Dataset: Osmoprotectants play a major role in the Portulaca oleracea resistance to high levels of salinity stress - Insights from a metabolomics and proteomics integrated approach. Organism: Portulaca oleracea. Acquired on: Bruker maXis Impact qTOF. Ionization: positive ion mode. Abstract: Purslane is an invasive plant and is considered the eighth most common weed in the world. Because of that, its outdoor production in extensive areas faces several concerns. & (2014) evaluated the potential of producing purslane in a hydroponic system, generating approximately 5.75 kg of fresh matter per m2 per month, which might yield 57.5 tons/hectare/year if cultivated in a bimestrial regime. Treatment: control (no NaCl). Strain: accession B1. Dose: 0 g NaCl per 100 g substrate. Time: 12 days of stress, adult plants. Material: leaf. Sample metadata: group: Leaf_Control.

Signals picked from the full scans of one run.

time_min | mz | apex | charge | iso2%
2.79 | 778.234 | 8.4e2 | - | -
2.81 | 549.407 | 9.5e2 | - | -
2.81 | 333.277 | 9.4e2 | - | -
2.81 | 324.153 | 8.4e2 | - | -
2.81 | 654.332 | 8.0e2 | - | -
2.81 | 297.877 | 7.9e2 | - | -
2.82 | 867.519 | 1.4e3 | - | -
2.82 | 1222.994 | 1.3e3 | - | -
2.82 | 490.862 | 7.8e2 | - | -
2.82 | 681.494 | 1.1e3 | - | -
2.82 | 867.621 | 1.1e3 | - | -
2.83 | 954.681 | 8.6e2 | 1 | -
2.84 | 485.359 | 1.6e3 | - | -
2.84 | 406.327 | 8.2e2 | - | -
2.85 | 771.513 | 1.0e3 | - | -
2.85 | 839.101 | 9.9e2 | - | -
2.86 | 372.319 | 9.9e2 | - | -
2.86 | 935.507 | 9.4e2 | 1 | -
2.87 | 642.465 | 1.0e3 | - | -
2.87 | 868.523 | 9.8e2 | - | -
2.87 | 371.226 | 9.4e2 | - | -
2.87 | 393.296 | 1.4e3 | - | -
2.87 | 730.538 | 1.3e3 | - | -
2.87 | 941.525 | 1.2e3 | 1 | -
2.87 | 777.551 | 1.1e3 | - | -
2.87 | 501.335 | 1.0e3 | - | -
2.87 | 468.338 | 9.8e2 | - | -
2.87 | 897.141 | 9.8e2 | - | -
2.87 | 353.267 | 9.1e2 | - | -
2.87 | 983.703 | 8.0e2 | - | -
2.88 | 768.558 | 1.1e3 | - | -
2.88 | 838.597 | 1.1e3 | - | -
2.88 | 868.122 | 9.6e2 | - | -
2.88 | 424.896 | 9.4e2 | - | -
2.90 | 371.101 | 8.0e2 | - | -
2.90 | 431.243 | 7.7e2 | - | -
2.91 | 936.651 | 1.6e3 | - | -
2.91 | 523.864 | 1.3e3 | - | -
2.92 | 1145.823 | 8.7e2 | - | -
2.93 | 955.575 | 1.4e3 | 1 | -
